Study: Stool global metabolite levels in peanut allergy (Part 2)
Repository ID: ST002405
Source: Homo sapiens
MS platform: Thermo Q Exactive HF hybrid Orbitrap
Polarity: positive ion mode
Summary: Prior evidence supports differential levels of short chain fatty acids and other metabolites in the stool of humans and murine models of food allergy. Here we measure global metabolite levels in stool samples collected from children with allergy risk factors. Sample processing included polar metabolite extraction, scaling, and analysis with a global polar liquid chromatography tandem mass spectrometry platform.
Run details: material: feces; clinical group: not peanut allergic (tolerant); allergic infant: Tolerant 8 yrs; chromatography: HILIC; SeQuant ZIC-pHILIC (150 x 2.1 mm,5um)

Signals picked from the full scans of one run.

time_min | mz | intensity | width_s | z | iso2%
8.40 | 177.0956 | 1.4e5 | 12 | - | -
8.40 | 187.0375 | 1.4e5 | 9 | - | -
8.43 | 239.1380 | 7.7e5 | 17 | 1 | -
8.43 | 104.0712 | 4.3e5 | 16 | - | -
8.43 | 248.1142 | 2.6e5 | 24 | - | -
8.43 | 254.1122 | 2.3e5 | 18 | - | -
8.43 | 306.1895 | 1.8e5 | 12 | - | -
8.43 | 179.1064 | 1.5e5 | 8 | - | -
8.43 | 196.0725 | 1.4e5 | 11 | - | -
8.45 | 198.0768 | 4.9e5 | 26 | - | -
8.45 | 145.1197 | 3.0e5 | 14 | - | -
8.45 | 213.0994 | 2.1e5 | 38 | - | -
8.45 | 259.1303 | 1.8e5 | 33 | - | -
8.47 | 160.0610 | 6.9e5 | 16 | - | -
8.47 | 243.1217 | 5.4e5 | 15 | - | -
8.47 | 164.0923 | 3.6e5 | 21 | - | -
8.47 | 236.1141 | 2.7e5 | 30 | - | -
8.47 | 265.1060 | 2.4e5 | 11 | - | -
8.47 | 225.1133 | 2.4e5 | 13 | - | -
8.47 | 248.1115 | 2.3e5 | 21 | - | -
8.47 | 213.1244 | 2.2e5 | 15 | - | -
8.47 | 265.1032 | 2.1e5 | 15 | - | -
8.47 | 111.0560 | 1.7e5 | 14 | - | -
8.47 | 296.1355 | 1.7e5 | 26 | - | -
8.47 | 278.1251 | 1.6e5 | 10 | - | -
8.47 | 234.0760 | 1.4e5 | 29 | - | -
8.47 | 332.1476 | 1.4e5 | 25 | - | -
8.50 | 244.0783 | 8.2e5 | 5 | 1 | -
8.50 | 217.1190 | 4.4e5 | 24 | 1 | -
8.50 | 116.0712 | 4.0e5 | 20 | - | -
8.50 | 168.0872 | 3.5e5 | 19 | - | -
8.50 | 143.0708 | 2.9e5 | 21 | - | -
8.50 | 296.1325 | 2.5e5 | 16 | - | -
8.50 | 254.1149 | 2.3e5 | 15 | - | -
8.50 | 225.1113 | 2.3e5 | 15 | - | -
8.50 | 259.1276 | 2.0e5 | 38 | - | -
8.50 | 192.1241 | 1.6e5 | 8 | - | -
8.50 | 179.1074 | 1.5e5 | 10 | - | -
8.50 | 213.0982 | 1.5e5 | 60 | - | -
8.50 | 371.1459 | 1.4e5 | 17 | - | -
8.52 | 243.1239 | 5.9e5 | 15 | 1 | -
8.52 | 256.1192 | 4.4e5 | 20 | 1 | -
8.52 | 300.3427 | 3.0e5 | 15 | - | -
8.52 | 144.0661 | 2.6e5 | 18 | - | -
8.52 | 198.0226 | 2.3e5 | 10 | - | -
8.54 | 289.1770 | 6.5e5 | 13 | 1 | -
8.54 | 191.1032 | 6.4e5 | 19 | - | -
8.54 | 190.1080 | 5.7e5 | 17 | - | -
8.54 | 256.1167 | 4.9e5 | 16 | 1 | -
8.54 | 261.1797 | 4.7e5 | 8 | 1 | -
8.54 | 139.0585 | 4.2e5 | 8 | - | -
8.54 | 182.0819 | 3.0e5 | 6 | 1 | -
8.54 | 186.0881 | 2.6e5 | 8 | - | -
8.54 | 223.0996 | 2.5e5 | 19 | - | -
8.54 | 163.1333 | 2.1e5 | 16 | - | -
8.54 | 247.1276 | 1.9e5 | 38 | - | -
8.54 | 263.1139 | 1.8e5 | 29 | - | -
8.54 | 161.0815 | 1.8e5 | 16 | - | -
8.54 | 262.1274 | 1.8e5 | 9 | - | -
8.54 | 224.0908 | 1.5e5 | 33 | - | -
8.57 | 277.0906 | 7.6e5 | 30 | 1 | -
8.57 | 289.1744 | 5.8e5 | 17 | 1 | -
8.57 | 150.0763 | 3.8e5 | 11 | - | -
8.57 | 178.1078 | 2.5e5 | 11 | - | -
8.57 | 80.0372 | 2.3e5 | 17 | - | -
8.57 | 290.1250 | 2.2e5 | 28 | - | -
8.57 | 247.1302 | 1.9e5 | 35 | - | -
8.57 | 278.1778 | 1.8e5 | 32 | - | -
8.57 | 244.0920 | 1.5e5 | 17 | - | -
8.59 | 277.0883 | 6.3e5 | 28 | 1 | -
8.59 | 210.0753 | 1.6e5 | 14 | - | -
8.59 | 180.0776 | 1.4e5 | 7 | - | -
8.59 | 145.1200 | 1.4e5 | 6 | - | -
8.61 | 217.1192 | 5.0e5 | 17 | - | -
8.61 | 221.0934 | 4.1e5 | 18 | - | -
8.61 | 190.0830 | 3.5e5 | 14 | - | -
8.61 | 247.1642 | 2.3e5 | 28 | - | -
8.64 | 176.1286 | 7.0e5 | 14 | - | -
8.64 | 172.0723 | 4.0e5 | 13 | - | -
8.64 | 221.0913 | 2.9e5 | 21 | - | -
8.64 | 205.0913 | 2.5e5 | 12 | - | -
8.64 | 274.0935 | 2.1e5 | 13 | - | -
8.64 | 307.1483 | 1.7e5 | 26 | - | -
8.64 | 228.0879 | 1.7e5 | 22 | - | -
8.66 | 166.0869 | 8.1e5 | 46 | - | -
8.66 | 261.1812 | 7.0e5 | 21 | 1 | -
8.66 | 261.1456 | 5.5e5 | 33 | - | -
8.66 | 169.0978 | 4.8e5 | 37 | - | -
8.66 | 134.0817 | 3.6e5 | 15 | - | -
8.66 | 247.1667 | 3.3e5 | 25 | - | -
8.66 | 150.0765 | 2.4e5 | 7 | - | -
8.66 | 290.1219 | 2.2e5 | 40 | - | -
8.66 | 178.1081 | 2.1e5 | 11 | - | -
8.66 | 228.0856 | 2.0e5 | 18 | - | -
8.66 | 307.1517 | 2.0e5 | 15 | - | -
8.66 | 256.1278 | 1.6e5 | 22 | - | -
8.66 | 85.0292 | 1.5e5 | 24 | - | -
8.66 | 164.0672 | 1.4e5 | 29 | - | -
8.69 | 226.1086 | 2.2e5 | 20 | - | -
8.69 | 80.0635 | 2.1e5 | 32 | - | -
8.69 | 274.0908 | 1.8e5 | 24 | - | -
8.69 | 256.1305 | 1.6e5 | 25 | - | -
8.71 | 324.1311 | 1.5e5 | 29 | - | -
8.73 | 289.1404 | 7.2e5 | 10 | - | -
8.73 | 231.1714 | 5.2e5 | 12 | - | -
8.73 | 261.1821 | 5.0e5 | 11 | - | -
8.73 | 175.0720 | 4.6e5 | 15 | - | -
8.73 | 173.0564 | 3.1e5 | 14 | - | -
8.73 | 210.0771 | 1.8e5 | 17 | - | -
8.73 | 310.1482 | 1.8e5 | 29 | - | -
8.73 | 386.2310 | 1.7e5 | 18 | - | -
8.73 | 206.0448 | 1.7e5 | 5 | - | -
8.73 | 214.0919 | 1.7e5 | 33 | - | -
8.73 | 386.2266 | 1.5e5 | 19 | - | -
8.73 | 217.0675 | 1.4e5 | 17 | - | -
8.77 | 173.0429 | 1.7e5 | 6 | - | -
8.79 | 203.1399 | 5.1e5 | 6 | - | -
8.79 | 162.0768 | 4.1e5 | 13 | - | -
8.79 | 234.0983 | 3.6e5 | 15 | - | -
8.79 | 234.0965 | 3.5e5 | 21 | - | -
8.79 | 81.0454 | 3.0e5 | 13 | - | -
8.79 | 192.0870 | 2.9e5 | 18 | - | -
8.79 | 298.0941 | 2.5e5 | 16 | - | -
8.79 | 217.0696 | 2.0e5 | 15 | - | -
8.79 | 150.0767 | 2.0e5 | 18 | - | -
8.79 | 219.1068 | 1.9e5 | 30 | - | -
8.79 | 163.1334 | 1.6e5 | 25 | - | -
8.79 | 111.0446 | 1.5e5 | 7 | - | -
8.79 | 180.0874 | 1.5e5 | 19 | - | -
8.79 | 118.0506 | 1.4e5 | 10 | - | -
8.82 | 190.1079 | 2.5e5 | 7 | - | -
8.82 | 203.0533 | 2.3e5 | 11 | - | -
8.82 | 303.1536 | 2.2e5 | 17 | - | -
8.82 | 100.0401 | 2.1e5 | 11 | - | -
8.82 | 215.1037 | 1.6e5 | 11 | - | -
8.82 | 252.0881 | 1.5e5 | 13 | - | -
8.82 | 241.1196 | 1.3e5 | 28 | - | -
8.84 | 206.0454 | 4.2e5 | 10 | - | -
8.84 | 144.9827 | 3.0e5 | 16 | - | -
8.84 | 255.0989 | 2.9e5 | 40 | - | -
8.84 | 231.1693 | 2.9e5 | 20 | - | -
8.84 | 275.1252 | 2.8e5 | 36 | - | -
8.84 | 254.1037 | 2.5e5 | 19 | - | -
8.84 | 298.0970 | 2.3e5 | 15 | - | -
8.84 | 216.0880 | 2.2e5 | 16 | - | -
8.84 | 310.1514 | 1.7e5 | 28 | - | -
8.84 | 258.1828 | 1.6e5 | 14 | - | -
8.84 | 268.1015 | 1.5e5 | 12 | - | -
8.84 | 274.1384 | 1.4e5 | 18 | - | -
8.84 | 308.1357 | 1.4e5 | 33 | - | -
8.84 | 198.1240 | 1.4e5 | 14 | - | -
8.87 | 130.1130 | 4.7e5 | 7 | - | -
8.87 | 258.0988 | 2.9e5 | 14 | - | -
8.87 | 275.1224 | 2.9e5 | 20 | - | -
8.87 | 270.1196 | 2.8e5 | 11 | - | -
8.87 | 254.1010 | 2.4e5 | 16 | - | -
8.87 | 277.1382 | 2.4e5 | 19 | - | -
8.87 | 116.0714 | 2.3e5 | 22 | - | -
8.87 | 216.0860 | 2.1e5 | 14 | - | -
8.87 | 276.1569 | 2.0e5 | 14 | - | -
8.87 | 276.1540 | 1.9e5 | 17 | - | -
8.87 | 241.1274 | 1.8e5 | 14 | - | -
8.87 | 90.0557 | 1.8e5 | 19 | - | -
8.87 | 128.0712 | 1.8e5 | 17 | - | -
8.87 | 268.1045 | 1.7e5 | 8 | - | -
8.87 | 252.0855 | 1.6e5 | 19 | - | -
8.87 | 331.0983 | 1.5e5 | 11 | - | -
8.87 | 144.0661 | 1.5e5 | 20 | - | -
8.87 | 288.1095 | 1.4e5 | 26 | - | -
8.87 | 201.0881 | 1.3e5 | 12 | - | -
8.89 | 86.0608 | 3.9e5 | 12 | - | -
8.89 | 198.0770 | 3.0e5 | 15 | - | -
8.89 | 270.1170 | 2.4e5 | 14 | - | -
8.89 | 141.0665 | 2.3e5 | 4 | - | -
8.89 | 258.0960 | 2.0e5 | 16 | - | -
8.91 | 180.0692 | 8.2e5 | 9 | - | -
8.91 | 189.1237 | 6.1e5 | 14 | 1 | -
8.91 | 118.1095 | 5.1e5 | 5 | - | -
8.91 | 272.1355 | 2.7e5 | 28 | - | -
8.91 | 351.1746 | 2.4e5 | 20 | - | -
8.91 | 139.0183 | 2.1e5 | 20 | - | -
8.91 | 263.1090 | 1.4e5 | 12 | - | -
8.93 | 147.0769 | 7.1e5 | 12 | - | -
8.93 | 246.1631 | 3.5e5 | 23 | - | -
8.93 | 206.0458 | 3.0e5 | 11 | - | -
8.93 | 225.0858 | 2.3e5 | 18 | - | -
8.93 | 190.1084 | 2.3e5 | 5 | - | -
8.93 | 302.1364 | 2.2e5 | 23 | - | -
8.93 | 328.1524 | 1.8e5 | 9 | - | -
8.93 | 293.1114 | 1.4e5 | 16 | - | -
8.93 | 170.0929 | 1.4e5 | 9 | - | -
8.95 | 169.0975 | 3.5e5 | 28 | - | -
8.95 | 202.1082 | 3.2e5 | 25 | - | -
8.95 | 231.1047 | 2.2e5 | 12 | - | -
8.95 | 351.1781 | 2.0e5 | 14 | - | -
8.95 | 198.1249 | 1.9e5 | 8 | - | -
8.95 | 126.0556 | 1.3e5 | 29 | - | -
8.98 | 239.1016 | 3.6e5 | 11 | - | -
8.98 | 255.0963 | 2.1e5 | 40 | - | -
8.98 | 225.0881 | 2.0e5 | 14 | - | -
